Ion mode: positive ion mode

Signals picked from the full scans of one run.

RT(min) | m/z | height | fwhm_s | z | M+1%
15.53 | 554.457 | 8.1e0 | 5 | - | -
15.53 | 594.604 | 3.4e1 | 7 | - | -
15.53 | 630.608 | 2.0e1 | 6 | - | -
15.53 | 616.581 | 1.9e1 | 4 | - | -
15.53 | 110.021 | 1.9e1 | 11 | - | -
15.53 | 589.559 | 1.6e1 | 5 | - | -
15.53 | 643.610 | 1.4e1 | 4 | - | -
15.53 | 611.628 | 1.2e1 | 4 | - | -
15.53 | 137.967 | 1.1e1 | 5 | - | -
15.53 | 661.652 | 1.1e1 | 5 | - | -
15.54 | 536.526 | 3.5e1 | 10 | - | -
15.54 | 256.915 | 2.1e1 | 8 | - | -
15.55 | 284.919 | 3.8e1 | 3 | - | -
15.55 | 634.637 | 3.5e1 | 8 | - | -
15.55 | 494.821 | 1.2e1 | 4 | - | -
15.55 | 101.964 | 9.1e0 | 8 | - | -
15.56 | 453.793 | 2.0e1 | 6 | - | -
15.56 | 688.679 | 1.2e1 | 3 | - | -
15.56 | 183.963 | 1.2e1 | 4 | - | -
15.56 | 247.882 | 6.8e0 | 5 | - | -
15.57 | 565.567 | 3.0e1 | 9 | - | -
15.57 | 598.534 | 1.6e1 | 4 | - | -
15.57 | 678.694 | 1.3e1 | 3 | - | -
15.57 | 639.552 | 8.7e0 | 4 | - | -
15.57 | 702.536 | 8.5e0 | 5 | - | -
15.58 | 580.598 | 3.5e1 | 8 | - | -
15.58 | 145.960 | 3.4e1 | 11 | - | -
15.58 | 115.966 | 2.8e1 | 6 | - | -
15.58 | 644.627 | 2.6e1 | 4 | - | -
15.58 | 103.958 | 1.8e1 | 7 | - | -
15.58 | 102.089 | 1.4e1 | 6 | - | -
15.58 | 100.964 | 1.3e1 | 3 | - | -
15.58 | 574.520 | 2.3e1 | 4 | - | -
15.58 | 114.021 | 1.9e1 | 3 | - | -
15.58 | 658.643 | 1.6e1 | 5 | - | -
15.58 | 532.487 | 1.3e1 | 6 | - | -
15.58 | 555.568 | 1.3e1 | 6 | - | -
15.59 | 606.610 | 3.7e1 | 4 | - | -
15.59 | 632.613 | 3.1e1 | 6 | - | -
15.59 | 635.625 | 1.4e1 | 4 | - | -
15.59 | 584.628 | 1.3e1 | 4 | - | -
15.60 | 223.993 | 3.7e1 | 10 | - | -
15.60 | 650.679 | 2.2e1 | 5 | - | -
15.60 | 621.626 | 2.0e1 | 4 | - | -
15.60 | 715.196 | 1.7e1 | 4 | - | -
15.60 | 518.464 | 9.5e0 | 7 | - | -
15.60 | 171.151 | 9.1e0 | 7 | - | -
15.61 | 576.559 | 3.3e1 | 4 | - | -
15.61 | 548.528 | 3.1e1 | 7 | - | -
15.61 | 538.547 | 2.9e1 | 7 | - | -
15.61 | 541.565 | 1.6e1 | 3 | - | -
15.61 | 158.966 | 1.1e1 | 4 | - | -
15.61 | 105.956 | 8.1e0 | 4 | - | -
15.61 | 641.584 | 8.1e0 | 6 | - | -
15.61 | 486.520 | 7.6e0 | 4 | - | -
15.62 | 608.623 | 3.4e1 | 7 | 1 | 51
15.62 | 138.982 | 2.4e1 | 15 | - | -
15.62 | 647.643 | 1.7e1 | 6 | - | -
15.63 | 534.506 | 2.8e1 | 5 | 1 | 43
15.63 | 591.577 | 2.4e1 | 3 | - | -
15.63 | 142.995 | 2.3e1 | 7 | - | -
15.63 | 537.529 | 1.8e1 | 8 | - | -
15.63 | 651.664 | 1.6e1 | 5 | - | -
15.64 | 648.649 | 2.7e1 | 11 | - | -
15.64 | 142.990 | 2.0e1 | 3 | - | -
15.64 | 690.696 | 2.0e1 | 7 | - | -
15.64 | 595.608 | 2.0e1 | 8 | - | -
15.64 | 674.677 | 1.6e1 | 9 | - | -
15.64 | 677.693 | 1.4e1 | 4 | - | -
15.64 | 551.536 | 2.5e1 | 6 | - | -
15.64 | 638.676 | 2.4e1 | 7 | - | -
15.64 | 579.580 | 1.8e1 | 4 | - | -
15.64 | 707.727 | 8.1e0 | 5 | - | -
15.65 | 577.549 | 2.0e1 | 5 | - | -
15.65 | 470.485 | 8.1e0 | 3 | - | -
15.66 | 567.573 | 2.1e1 | 5 | - | -
15.66 | 661.659 | 1.5e1 | 6 | - | -
15.66 | 680.686 | 1.5e1 | 3 | - | -
15.66 | 631.612 | 1.5e1 | 5 | - | -
15.66 | 558.506 | 1.2e1 | 4 | - | -
15.67 | 146.985 | 3.2e1 | 17 | - | -
15.67 | 385.352 | 1.8e1 | 5 | - | -
15.67 | 549.528 | 1.7e1 | 6 | - | -
15.67 | 110.022 | 1.1e1 | 4 | - | -
15.68 | 604.599 | 3.6e1 | 5 | - | -
15.68 | 596.620 | 2.2e1 | 2 | - | -
15.68 | 573.510 | 1.8e1 | 3 | - | -
15.68 | 157.085 | 1.5e1 | 4 | - | -
15.68 | 647.632 | 1.4e1 | 5 | - | -
15.69 | 664.689 | 2.6e1 | 4 | - | -
15.69 | 546.513 | 2.2e1 | 7 | - | -
15.69 | 512.519 | 1.7e1 | 3 | - | -
15.69 | 149.032 | 1.2e1 | 5 | - | -
15.69 | 113.517 | 1.1e1 | 8 | - | -
15.69 | 544.509 | 1.0e1 | 3 | - | -
15.69 | 113.963 | 4.1e0 | 4 | - | -
15.69 | 115.970 | 2.9e1 | 8 | - | -
15.69 | 526.551 | 2.4e1 | 3 | - | -
15.69 | 494.476 | 1.5e1 | 5 | 1 | 47
15.69 | 661.633 | 1.4e1 | 4 | - | -
